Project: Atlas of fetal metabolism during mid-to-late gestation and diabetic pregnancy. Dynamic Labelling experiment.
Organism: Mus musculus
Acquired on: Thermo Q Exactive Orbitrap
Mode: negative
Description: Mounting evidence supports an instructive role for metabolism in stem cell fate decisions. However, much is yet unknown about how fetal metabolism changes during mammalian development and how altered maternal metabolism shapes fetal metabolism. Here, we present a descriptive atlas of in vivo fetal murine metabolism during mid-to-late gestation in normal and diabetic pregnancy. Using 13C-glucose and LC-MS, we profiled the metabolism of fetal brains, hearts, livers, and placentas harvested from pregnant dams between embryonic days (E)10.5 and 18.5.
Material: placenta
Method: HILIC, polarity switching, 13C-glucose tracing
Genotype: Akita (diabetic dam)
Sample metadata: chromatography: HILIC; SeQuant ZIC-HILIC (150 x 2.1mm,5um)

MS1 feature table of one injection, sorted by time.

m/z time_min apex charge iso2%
262.954 6.13 3.8e4 - -
262.916 6.13 3.6e4 - -
343.894 6.13 3.4e4 - -
478.800 6.13 3.3e4 - -
400.865 6.13 3.2e4 - -
141.953 6.13 3.1e4 - -
576.758 6.13 2.8e4 - -
362.084 6.18 2.0e5 - -
360.105 6.18 1.8e5 - -
296.977 6.18 1.7e5 - -
185.005 6.18 1.6e5 - -
203.102 6.18 1.6e5 - -
220.081 6.18 1.5e5 - -
610.033 6.18 1.3e5 - -
339.139 6.18 1.2e5 - -
112.999 6.18 1.2e5 - -
204.086 6.18 1.2e5 - -
181.047 6.18 1.1e5 - -
100.039 6.18 1.1e5 - -
285.535 6.18 1.1e5 - -
155.010 6.18 1.1e5 - -
194.945 6.18 1.0e5 - -
226.995 6.18 1.0e5 - -
136.015 6.18 9.2e4 - -
260.149 6.18 9.1e4 - -
330.079 6.18 9.1e4 - -
395.985 6.18 9.1e4 - -
380.920 6.18 8.8e4 - -
190.034 6.18 8.6e4 - -
231.097 6.18 7.8e4 - -
460.061 6.18 7.7e4 - -
440.923 6.18 7.4e4 - -
281.003 6.18 7.3e4 - -
328.042 6.18 7.2e4 - -
457.985 6.18 7.1e4 - -
306.040 6.18 6.9e4 - -
498.016 6.18 6.6e4 - -
183.026 6.18 6.1e4 - -
332.858 6.18 5.8e4 - -
181.985 6.18 5.7e4 - -
86.023 6.18 5.3e4 - -
422.873 6.18 5.2e4 - -
351.996 6.18 5.2e4 - -
266.010 6.18 4.4e4 - -
139.036 6.18 4.4e4 - -
234.967 6.18 4.1e4 - -
341.858 6.18 3.9e4 - -
440.845 6.18 3.9e4 - -
495.941 6.18 3.8e4 - -
211.000 6.22 1.9e5 - -
156.005 6.22 1.8e5 - -
369.026 6.22 1.7e5 - -
116.034 6.22 1.4e5 - -
358.029 6.22 1.1e5 - -
236.076 6.22 9.7e4 - -
320.073 6.22 5.2e4 - -
211.972 6.28 1.9e5 - -
471.067 6.28 1.8e5 - -
310.077 6.28 1.2e5 - -
321.048 6.28 7.3e4 - -
262.014 6.33 1.7e5 - -
225.960 6.33 1.6e5 - -
188.973 6.33 1.1e5 - -
228.063 6.37 1.6e5 - -
546.826 6.37 1.6e5 - -
298.022 6.37 1.6e5 - -
386.933 6.37 1.5e5 - -
524.844 6.37 1.5e5 - -
263.955 6.37 1.4e5 - -
197.983 6.37 1.4e5 - -
329.023 6.37 1.4e5 - -
81.951 6.37 1.3e5 - -
121.990 6.37 1.3e5 - -
363.872 6.37 1.1e5 - -
564.798 6.37 1.1e5 - -
326.885 6.37 7.3e4 - -
323.919 6.37 5.7e4 - -
285.937 6.37 5.1e4 - -
256.048 6.37 3.9e4 - -
439.822 6.42 1.6e5 - -
499.786 6.42 1.3e5 - -
259.974 6.42 1.3e5 - -
382.851 6.42 1.2e5 - -
457.794 6.42 1.1e5 - -
385.853 6.42 1.0e5 - -
80.964 6.42 8.8e4 - -
464.796 6.42 7.1e4 - -
539.739 6.42 6.2e4 - -
150.945 6.42 4.9e4 - -
294.028 6.47 1.6e5 - -
137.034 6.47 1.6e5 - -
537.741 6.47 1.5e5 - -
369.119 6.47 7.4e4 - -
300.858 6.47 4.9e4 - -
204.912 6.52 2.0e5 - -
119.000 6.52 1.9e5 - -
298.860 6.52 1.8e5 - -
285.853 6.52 1.6e5 - -
176.042 6.52 1.6e5 - -
338.814 6.52 1.6e5 - -
432.736 6.52 1.5e5 - -
240.856 6.52 1.4e5 - -
474.727 6.52 1.3e5 - -
110.071 6.52 1.2e5 - -
210.880 6.52 1.1e5 - -
342.824 6.52 1.1e5 - -
514.681 6.52 1.1e5 - -
98.947 6.52 9.8e4 - -
194.906 6.52 8.7e4 - -
274.993 6.52 8.5e4 - -
218.913 6.52 8.1e4 - -
385.895 6.52 7.9e4 - -
341.818 6.52 7.3e4 - -
498.707 6.52 6.6e4 - -
140.938 6.52 6.6e4 - -
359.791 6.52 6.3e4 - -
313.955 6.52 6.3e4 - -
161.956 6.52 6.3e4 - -
331.926 6.52 6.1e4 - -
296.822 6.52 6.1e4 - -
378.767 6.52 5.7e4 - -
398.790 6.52 5.6e4 - -
439.738 6.52 5.5e4 - -
203.907 6.52 4.7e4 - -
423.764 6.52 4.7e4 - -
174.922 6.52 4.0e4 - -
256.869 6.52 3.9e4 - -
458.754 6.52 3.9e4 - -
652.593 6.52 3.3e4 - -
108.055 6.52 2.6e4 - -
254.870 6.58 1.9e5 - -
278.850 6.58 1.7e5 - -
313.133 6.58 1.6e5 - -
360.796 6.58 1.6e5 - -
357.793 6.58 1.5e5 - -
436.772 6.58 1.4e5 - -
496.709 6.58 1.4e5 - -
282.925 6.58 1.4e5 - -
303.825 6.58 1.2e5 - -
112.986 6.58 1.2e5 - -
74.966 6.58 9.6e4 - -
219.881 6.58 9.3e4 - -
416.762 6.58 9.2e4 - -
403.554 6.58 8.0e4 - -
168.953 6.58 7.6e4 - -
270.848 6.58 6.2e4 - -
476.725 6.58 5.8e4 - -
144.974 6.58 5.7e4 - -
612.639 6.58 5.6e4 - -
568.649 6.58 5.6e4 - -
552.675 6.58 5.3e4 - -
392.783 6.58 4.9e4 - -
182.909 6.58 4.8e4 - -
287.851 6.58 4.1e4 - -
480.735 6.58 3.9e4 - -
438.770 6.58 3.9e4 - -
650.594 6.58 3.9e4 - -
84.008 6.58 3.3e4 - -
78.965 6.58 2.7e4 - -
141.972 6.63 1.9e5 - -
150.021 6.63 1.7e5 - -
156.950 6.63 1.7e5 - -
96.967 6.63 9.2e4 - -
396.113 6.63 7.6e4 - -
116.962 6.63 5.7e4 - -
161.951 6.63 4.5e4 - -
238.896 6.63 3.6e4 - -
122.966 6.63 3.4e4 - -
310.837 6.63 2.8e4 - -
211.000 6.68 2.0e5 - -
461.919 6.68 1.9e5 - -
521.921 6.68 1.9e5 - -
86.514 6.68 1.8e5 - -
78.955 6.68 1.1e5 - -
78.956 6.68 9.0e4 - -
543.903 6.68 8.8e4 - -
159.028 6.68 8.0e4 - -
123.901 6.68 4.6e4 - -
471.067 6.68 4.3e4 - -
91.029 6.68 4.1e4 - -
156.065 6.68 3.9e4 - -
138.018 6.68 3.9e4 - -
249.148 6.68 2.8e4 - -
306.913 6.73 1.8e5 - -
530.078 6.73 1.5e5 - -
274.176 6.73 7.8e4 - -
95.024 6.73 6.2e4 - -
376.894 6.79 1.9e5 - -
223.009 6.79 1.8e5 - -
218.066 6.79 1.6e5 - -
329.085 6.79 1.6e5 - -
311.108 6.79 1.4e5 - -
239.076 6.79 1.4e5 - -
322.926 6.79 1.3e5 - -
240.981 6.79 1.1e5 - -
360.921 6.79 1.0e5 - -
427.123 6.79 9.9e4 - -
165.018 6.79 9.9e4 - -
165.990 6.79 9.4e4 - -
245.017 6.79 9.1e4 - -
458.840 6.79 9.1e4 - -
111.018 6.79 6.8e4 - -
169.049 6.79 4.6e4 - -
80.010 6.79 3.2e4 - -
101.070 6.84 1.5e5 - -
266.978 6.84 1.3e5 - -
255.038 6.84 1.2e5 - -
756.020 6.84 1.2e5 - -
320.821 6.84 1.1e5 - -
700.054 6.84 1.0e5 - -
131.053 6.84 9.9e4 - -
131.945 6.84 9.1e4 - -
107.024 6.84 8.6e4 - -
333.058 6.84 8.5e4 - -
149.074 6.84 8.5e4 - -
100.963 6.84 7.9e4 - -
280.993 6.84 7.6e4 - -
328.133 6.84 7.1e4 - -
82.028 6.84 5.3e4 - -
123.979 6.84 5.3e4 - -
334.124 6.84 4.7e4 - -
336.166 6.84 4.5e4 - -
842.161 6.84 3.9e4 - -
322.838 6.84 3.9e4 - -
110.023 6.84 2.8e4 - -
205.979 6.90 1.9e5 - -
121.039 6.90 1.8e5 - -
294.075 6.90 1.8e5 - -
128.958 6.90 1.8e5 - -
221.051 6.90 1.8e5 - -
102.942 6.90 1.7e5 - -
215.972 6.90 1.6e5 - -
226.032 6.90 1.1e5 - -
90.045 6.90 9.2e4 - -
162.956 6.90 8.3e4 - -
298.113 6.90 8.1e4 - -
87.955 6.90 7.4e4 - -
152.001 6.90 7.2e4 - -
633.119 6.90 7.2e4 - -
880.117 6.90 6.9e4 - -
266.870 6.90 6.7e4 - -
217.118 6.90 6.6e4 - -
304.847 6.90 5.5e4 - -
163.977 6.90 4.9e4 - -
158.909 6.90 4.7e4 - -
154.974 6.90 4.0e4 - -
143.070 6.90 2.9e4 - -
315.040 6.90 2.7e4 - -
306.075 6.95 2.0e5 - -
170.969 6.95 1.9e5 - -
158.968 6.95 1.9e5 - -
145.065 6.95 1.4e5 - -
126.979 6.95 1.3e5 - -
294.094 6.95 1.3e5 - -
89.041 6.95 7.5e4 - -
223.049 6.95 6.4e4 - -
199.000 6.95 6.3e4 - -
174.006 6.95 5.8e4 - -
130.965 6.95 5.2e4 - -
145.049 6.95 4.5e4 - -
86.968 6.95 4.3e4 - -
564.073 7.00 9.4e4 - -
149.995 7.00 5.7e4 - -
144.065 7.00 5.6e4 - -
160.975 7.00 5.0e4 - -
304.043 7.05 1.8e5 - -
223.993 7.05 1.8e5 - -
293.978 7.05 1.8e5 - -
603.156 7.05 1.5e5 - -
471.103 7.05 1.5e5 - -
190.950 7.05 1.4e5 - -
330.069 7.05 1.4e5 - -
147.041 7.05 1.3e5 - -
246.917 7.05 1.3e5 - -
267.962 7.05 1.1e5 - -
305.939 7.05 9.5e4 - -
274.032 7.05 9.0e4 - -
112.984 7.05 8.6e4 - -
278.004 7.05 7.6e4 - -
252.951 7.05 6.9e4 - -
141.015 7.05 6.1e4 - -
264.928 7.05 5.2e4 - -
173.979 7.05 3.9e4 - -
314.086 7.10 1.7e5 - -
146.050 7.10 1.7e5 - -
305.929 7.10 1.5e5 - -
234.976 7.10 1.4e5 - -
270.962 7.10 1.1e5 - -
337.052 7.10 1.1e5 - -
125.022 7.10 9.4e4 - -
222.977 7.10 9.2e4 - -
299.100 7.10 8.7e4 - -
150.058 7.10 8.6e4 - -
186.027 7.10 8.3e4 - -
428.107 7.10 8.1e4 - -
136.050 7.10 7.6e4 - -
167.010 7.10 7.3e4 - -
335.073 7.10 6.5e4 - -
97.028 7.10 6.0e4 - -
308.917 7.10 5.2e4 - -
174.976 7.10 5.0e4 - -
219.003 7.10 4.1e4 - -
632.201 7.10 3.6e4 - -
129.989 7.10 3.0e4 - -
228.038 7.15 1.9e5 - -
156.989 7.15 1.8e5 - -
340.030 7.15 1.7e5 - -
95.012 7.15 1.7e5 - -
316.115 7.15 1.6e5 - -
436.157 7.15 1.6e5 - -
181.026 7.15 1.6e5 - -
302.100 7.15 1.5e5 - -
99.007 7.15 1.5e5 - -
376.134 7.15 1.5e5 - -
247.092 7.15 1.4e5 - -
230.017 7.15 1.3e5 - -
260.022 7.15 1.3e5 - -
170.997 7.15 1.1e5 - -
289.955 7.15 1.1e5 - -
208.009 7.15 1.1e5 - -
365.136 7.15 1.1e5 - -
331.125 7.15 1.0e5 - -
124.999 7.15 9.4e4 - -
210.959 7.15 9.2e4 - -
217.010 7.15 9.0e4 - -
267.973 7.15 8.2e4 - -
378.148 7.15 7.9e4 - -
356.050 7.15 7.6e4 - -
243.048 7.15 7.4e4 - -
277.031 7.15 7.3e4 - -
346.125 7.15 7.1e4 - -
304.114 7.15 6.7e4 - -
209.029 7.15 6.5e4 - -
184.071 7.15 6.1e4 - -
201.014 7.15 6.0e4 - -
367.079 7.15 5.8e4 - -
214.022 7.15 5.6e4 - -
180.989 7.15 5.0e4 - -
251.978 7.15 4.7e4 - -
124.008 7.20 1.8e5 - -
167.064 7.20 1.8e5 - -
359.118 7.20 1.8e5 1 -
401.074 7.20 1.7e5 - -
224.973 7.20 1.6e5 - -
111.007 7.20 1.4e5 - -
149.044 7.20 1.3e5 - -
349.160 7.20 1.2e5 - -
383.063 7.20 1.1e5 - -
123.047 7.20 1.1e5 - -
217.081 7.20 8.5e4 - -
283.029 7.20 7.7e4 - -
307.084 7.20 7.4e4 - -
407.094 7.20 7.2e4 - -
389.083 7.20 7.0e4 - -
182.065 7.20 6.8e4 - -
341.148 7.20 6.7e4 - -
328.036 7.20 6.5e4 - -
266.036 7.20 6.2e4 - -
90.017 7.20 6.1e4 - -
457.167 7.20 5.7e4 - -
153.015 7.20 5.7e4 - -
141.011 7.20 5.0e4 - -
296.036 7.20 4.8e4 - -
246.955 7.20 4.7e4 - -
100.029 7.20 4.4e4 - -
311.097 7.20 3.3e4 - -
145.097 7.25 1.6e5 - -
290.118 7.25 1.6e5 - -
469.087 7.25 9.0e4 - -
148.939 7.25 8.0e4 - -
443.138 7.25 6.9e4 - -
394.110 7.25 5.5e4 - -
308.117 7.25 3.7e4 - -
103.002 7.25 3.1e4 - -
188.055 7.30 1.7e5 - -
183.040 7.30 1.2e5 - -
264.108 7.30 1.2e5 - -
187.107 7.30 9.3e4 - -
132.035 7.30 7.1e4 - -
169.060 7.30 6.4e4 - -
195.040 7.30 5.8e4 - -
202.118 7.30 5.1e4 - -
139.050 7.30 5.0e4 - -
249.988 7.30 2.4e4 - -
272.053 7.35 2.0e5 - -
209.977 7.35 1.7e5 - -
150.993 7.35 1.2e5 - -
307.897 7.35 1.0e5 - -
303.022 7.35 8.9e4 - -
198.016 7.35 8.7e4 - -
213.016 7.35 7.4e4 - -
142.049 7.35 7.3e4 - -
353.050 7.35 4.9e4 - -
133.026 7.35 4.4e4 - -
283.104 7.35 2.6e4 - -
294.824 7.35 1.8e4 - -
211.995 7.41 1.5e5 - -
223.993 7.41 1.3e5 - -
168.042 7.41 1.1e5 - -
321.912 7.41 1.0e5 - -
